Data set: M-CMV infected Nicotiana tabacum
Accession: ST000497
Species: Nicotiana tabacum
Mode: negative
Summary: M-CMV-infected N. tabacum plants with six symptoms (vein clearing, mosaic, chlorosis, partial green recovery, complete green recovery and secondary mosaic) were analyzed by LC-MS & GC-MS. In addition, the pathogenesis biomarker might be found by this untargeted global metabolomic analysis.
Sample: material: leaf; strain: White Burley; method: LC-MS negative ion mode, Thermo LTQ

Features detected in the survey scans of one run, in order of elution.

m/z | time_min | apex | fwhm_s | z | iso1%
189.1 | 6.08 | 2.3e3 | 10 | - | -
343.4 | 6.08 | 2.2e3 | 17 | - | -
479.4 | 6.08 | 1.8e3 | 4 | - | -
800.7 | 6.08 | 1.7e3 | 6 | - | -
934.7 | 6.08 | 1.6e3 | 4 | - | -
340.6 | 6.08 | 1.3e3 | 4 | - | -
439.9 | 6.08 | 1.3e3 | 3 | - | -
974.2 | 6.08 | 1.2e3 | 4 | - | -
883.6 | 6.08 | 1.2e3 | 10 | - | -
352.7 | 6.09 | 2.8e3 | 3 | - | -
389.5 | 6.09 | 2.4e3 | 5 | - | -
341.5 | 6.09 | 1.5e3 | 14 | - | -
535.8 | 6.09 | 1.5e3 | 5 | - | -
688.8 | 6.09 | 1.4e3 | 2 | - | -
755.2 | 6.09 | 1.0e3 | 4 | - | -
300.5 | 6.09 | 1.0e3 | 6 | - | -
146.1 | 6.10 | 3.3e3 | 28 | - | -
826.7 | 6.10 | 2.6e3 | 4 | - | -
270.4 | 6.10 | 2.0e3 | 12 | - | -
412.5 | 6.10 | 1.8e3 | 8 | - | -
863.6 | 6.10 | 1.8e3 | 12 | - | -
623.8 | 6.10 | 1.8e3 | 13 | - | -
856.9 | 6.10 | 1.5e3 | 7 | - | -
828.7 | 6.10 | 1.5e3 | 4 | - | -
427.7 | 6.10 | 1.2e3 | 2 | - | -
212.1 | 6.10 | 1.0e3 | 3 | - | -
966.4 | 6.10 | 9.9e2 | 4 | - | -
353.4 | 6.10 | 4.1e3 | 5 | 1 | 38
419.7 | 6.10 | 3.5e3 | 2 | - | -
356.8 | 6.10 | 3.4e3 | 5 | - | -
585.7 | 6.10 | 2.1e3 | 4 | - | -
857.4 | 6.10 | 2.0e3 | 3 | - | -
952.8 | 6.10 | 1.6e3 | 4 | - | -
496.5 | 6.10 | 1.5e3 | 2 | - | -
690.7 | 6.10 | 1.5e3 | 3 | - | -
680.8 | 6.10 | 1.4e3 | 5 | - | -
983.0 | 6.10 | 1.4e3 | 2 | - | -
705.0 | 6.10 | 1.4e3 | 4 | - | -
974.6 | 6.10 | 1.2e3 | 11 | - | -
682.8 | 6.10 | 9.2e2 | 8 | - | -
773.1 | 6.11 | 3.7e3 | 4 | - | -
408.0 | 6.11 | 3.0e3 | 12 | - | -
776.8 | 6.11 | 2.4e3 | 9 | - | -
757.4 | 6.11 | 2.1e3 | 3 | - | -
265.1 | 6.11 | 1.9e3 | 3 | - | -
848.2 | 6.11 | 1.9e3 | 4 | - | -
453.4 | 6.11 | 1.5e3 | 2 | - | -
307.4 | 6.11 | 1.0e3 | 4 | - | -
984.5 | 6.11 | 1.0e3 | 4 | - | -
113.0 | 6.12 | 4.8e3 | 42 | - | -
911.4 | 6.12 | 3.5e3 | 12 | 1 | 50
807.7 | 6.12 | 3.3e3 | 7 | - | -
125.0 | 6.12 | 3.3e3 | 17 | - | -
452.6 | 6.12 | 2.4e3 | 2 | - | -
153.1 | 6.12 | 2.2e3 | 10 | - | -
827.6 | 6.12 | 2.0e3 | 8 | - | -
237.1 | 6.12 | 1.8e3 | 4 | - | -
365.5 | 6.12 | 1.5e3 | 4 | - | -
951.6 | 6.12 | 1.4e3 | 6 | - | -
771.7 | 6.12 | 1.3e3 | 4 | - | -
80.9 | 6.12 | 9.5e2 | 6 | - | -
721.7 | 6.13 | 5.8e3 | 9 | - | -
674.8 | 6.13 | 5.5e3 | 3 | 1 | 53
391.0 | 6.13 | 4.8e3 | 2 | - | -
257.3 | 6.13 | 3.0e3 | 3 | - | -
368.5 | 6.13 | 2.1e3 | 2 | - | -
215.2 | 6.13 | 2.1e3 | 11 | - | -
410.5 | 6.13 | 2.0e3 | 5 | - | -
535.5 | 6.13 | 1.7e3 | 6 | - | -
799.6 | 6.13 | 1.5e3 | 2 | - | -
421.3 | 6.13 | 1.3e3 | 5 | - | -
798.7 | 6.13 | 1.3e3 | 2 | - | -
387.4 | 6.13 | 1.2e3 | 8 | - | -
364.5 | 6.13 | 1.1e3 | 4 | - | -
303.4 | 6.13 | 1.0e3 | 3 | - | -
390.3 | 6.13 | 4.4e3 | 3 | - | -
367.4 | 6.13 | 4.2e3 | 3 | - | -
641.7 | 6.13 | 4.1e3 | 7 | - | -
643.0 | 6.13 | 2.9e3 | 3 | - | -
654.8 | 6.13 | 2.3e3 | 16 | - | -
555.6 | 6.13 | 1.1e3 | 6 | - | -
259.1 | 6.13 | 8.3e2 | 5 | - | -
409.4 | 6.14 | 4.4e3 | 4 | - | -
846.8 | 6.14 | 3.6e3 | 6 | - | -
641.0 | 6.14 | 3.3e3 | 3 | - | -
537.5 | 6.14 | 2.2e3 | 9 | - | -
736.7 | 6.14 | 1.9e3 | 9 | 1 | 60
413.1 | 6.14 | 1.7e3 | 4 | - | -
756.0 | 6.14 | 1.6e3 | 5 | - | -
207.2 | 6.14 | 8.5e2 | 5 | - | -
392.8 | 6.15 | 5.3e3 | 7 | - | -
779.5 | 6.15 | 4.7e3 | 6 | - | -
666.6 | 6.15 | 4.3e3 | 5 | - | -
835.7 | 6.15 | 4.0e3 | 7 | - | -
520.6 | 6.15 | 3.4e3 | 4 | - | -
505.3 | 6.15 | 3.4e3 | 3 | - | -
945.0 | 6.15 | 3.1e3 | 2 | - | -
823.6 | 6.15 | 2.7e3 | 3 | - | -
860.1 | 6.15 | 2.1e3 | 4 | - | -
395.2 | 6.15 | 2.0e3 | 3 | - | -
707.9 | 6.15 | 1.9e3 | 5 | - | -
802.6 | 6.15 | 1.9e3 | 6 | - | -
664.8 | 6.15 | 1.9e3 | 3 | - | -
766.8 | 6.15 | 1.8e3 | 1 | - | -
892.4 | 6.15 | 1.6e3 | 7 | - | -
715.8 | 6.15 | 1.5e3 | 8 | - | -
610.5 | 6.15 | 1.2e3 | 5 | - | -
233.3 | 6.15 | 1.2e3 | 11 | - | -
586.7 | 6.15 | 1.2e3 | 3 | - | -
564.8 | 6.15 | 1.1e3 | 4 | - | -
651.9 | 6.15 | 2.8e3 | 9 | - | -
708.6 | 6.15 | 2.0e3 | 5 | - | -
609.3 | 6.15 | 1.8e3 | 6 | - | -
702.6 | 6.15 | 1.5e3 | 6 | - | -
507.1 | 6.16 | 4.7e3 | 3 | - | -
824.7 | 6.16 | 4.4e3 | 5 | 1 | 40
722.8 | 6.16 | 4.0e3 | 2 | - | -
846.6 | 6.16 | 3.8e3 | 2 | - | -
357.6 | 6.16 | 3.1e3 | 4 | - | -
111.1 | 6.16 | 2.9e3 | 9 | - | -
655.7 | 6.16 | 2.8e3 | 4 | - | -
859.7 | 6.16 | 2.7e3 | 4 | - | -
877.7 | 6.16 | 2.4e3 | 12 | 1 | 42
160.3 | 6.16 | 2.2e3 | 6 | - | -
943.1 | 6.16 | 1.9e3 | 11 | - | -
463.5 | 6.16 | 1.6e3 | 11 | - | -
955.1 | 6.16 | 1.5e3 | 2 | - | -
309.4 | 6.16 | 1.5e3 | 12 | - | -
264.6 | 6.16 | 1.3e3 | 2 | - | -
624.8 | 6.16 | 1.3e3 | 7 | - | -
949.9 | 6.16 | 1.1e3 | 4 | - | -
688.6 | 6.16 | 9.6e2 | 2 | - | -
638.7 | 6.17 | 3.3e3 | 6 | - | -
803.6 | 6.17 | 3.3e3 | 7 | - | -
652.8 | 6.17 | 3.1e3 | 10 | - | -
822.7 | 6.17 | 3.0e3 | 8 | - | -
836.7 | 6.17 | 2.8e3 | 7 | - | -
927.5 | 6.17 | 2.8e3 | 8 | - | -
144.1 | 6.17 | 2.6e3 | 13 | - | -
395.4 | 6.17 | 2.6e3 | 5 | - | -
228.3 | 6.17 | 2.4e3 | 4 | - | -
534.8 | 6.17 | 2.4e3 | 3 | - | -
282.5 | 6.17 | 2.3e3 | 9 | - | -
665.2 | 6.17 | 2.2e3 | 4 | - | -
141.1 | 6.17 | 2.1e3 | 8 | - | -
633.1 | 6.17 | 2.1e3 | 4 | - | -
508.7 | 6.17 | 2.0e3 | 5 | 1 | 52
707.2 | 6.17 | 2.0e3 | 4 | - | -
100.1 | 6.17 | 1.9e3 | 12 | - | -
839.6 | 6.17 | 1.9e3 | 9 | - | -
497.5 | 6.17 | 1.6e3 | 5 | - | -
267.2 | 6.17 | 1.5e3 | 4 | - | -
597.5 | 6.17 | 1.3e3 | 3 | - | -
315.1 | 6.17 | 1.3e3 | 6 | - | -
882.4 | 6.17 | 9.7e2 | 5 | - | -
357.2 | 6.18 | 4.4e3 | 2 | - | -
797.6 | 6.18 | 2.7e3 | 5 | - | -
778.8 | 6.18 | 2.3e3 | 4 | - | -
803.0 | 6.18 | 2.0e3 | 8 | - | -
383.5 | 6.18 | 2.0e3 | 2 | - | -
552.6 | 6.18 | 1.8e3 | 5 | - | -
799.4 | 6.18 | 1.8e3 | 4 | - | -
984.5 | 6.18 | 1.6e3 | 3 | - | -
730.9 | 6.18 | 1.6e3 | 16 | - | -
983.6 | 6.18 | 1.5e3 | 3 | - | -
933.9 | 6.18 | 1.4e3 | 4 | - | -
956.9 | 6.18 | 9.7e2 | 4 | - | -
354.1 | 6.18 | 9.7e2 | 3 | - | -
323.4 | 6.18 | 7.4e2 | 3 | - | -
399.5 | 6.18 | 2.2e3 | 4 | - | -
398.2 | 6.18 | 1.9e3 | 5 | - | -
324.2 | 6.18 | 1.3e3 | 2 | - | -
672.8 | 6.18 | 1.1e3 | 3 | - | -
821.7 | 6.19 | 4.9e3 | 9 | - | -
901.1 | 6.19 | 3.2e3 | 7 | - | -
188.2 | 6.19 | 2.1e3 | 18 | - | -
943.9 | 6.19 | 1.6e3 | 4 | - | -
203.1 | 6.19 | 1.1e3 | 4 | - | -
338.6 | 6.19 | 1.0e3 | 2 | - | -
217.2 | 6.19 | 9.5e2 | 4 | - | -
337.5 | 6.20 | 2.6e3 | 3 | - | -
903.6 | 6.20 | 1.6e3 | 3 | - | -
415.0 | 6.20 | 1.4e3 | 8 | - | -
781.8 | 6.20 | 1.4e3 | 4 | - | -
285.3 | 6.20 | 1.3e3 | 6 | - | -
431.6 | 6.20 | 1.1e3 | 3 | - | -
936.6 | 6.21 | 4.6e3 | 2 | - | -
804.9 | 6.21 | 3.4e3 | 7 | - | -
926.6 | 6.21 | 3.1e3 | 7 | - | -
948.8 | 6.21 | 2.3e3 | 3 | - | -
753.5 | 6.21 | 2.1e3 | 8 | - | -
700.7 | 6.21 | 1.9e3 | 4 | - | -
840.4 | 6.21 | 1.3e3 | 4 | - | -
385.7 | 6.21 | 1.1e3 | 4 | - | -
314.4 | 6.21 | 9.5e2 | 3 | - | -
400.4 | 6.21 | 5.1e3 | 4 | - | -
922.6 | 6.21 | 4.8e3 | 6 | - | -
642.8 | 6.21 | 4.8e3 | 3 | - | -
916.5 | 6.21 | 3.8e3 | 6 | - | -
381.5 | 6.21 | 3.7e3 | 5 | - | -
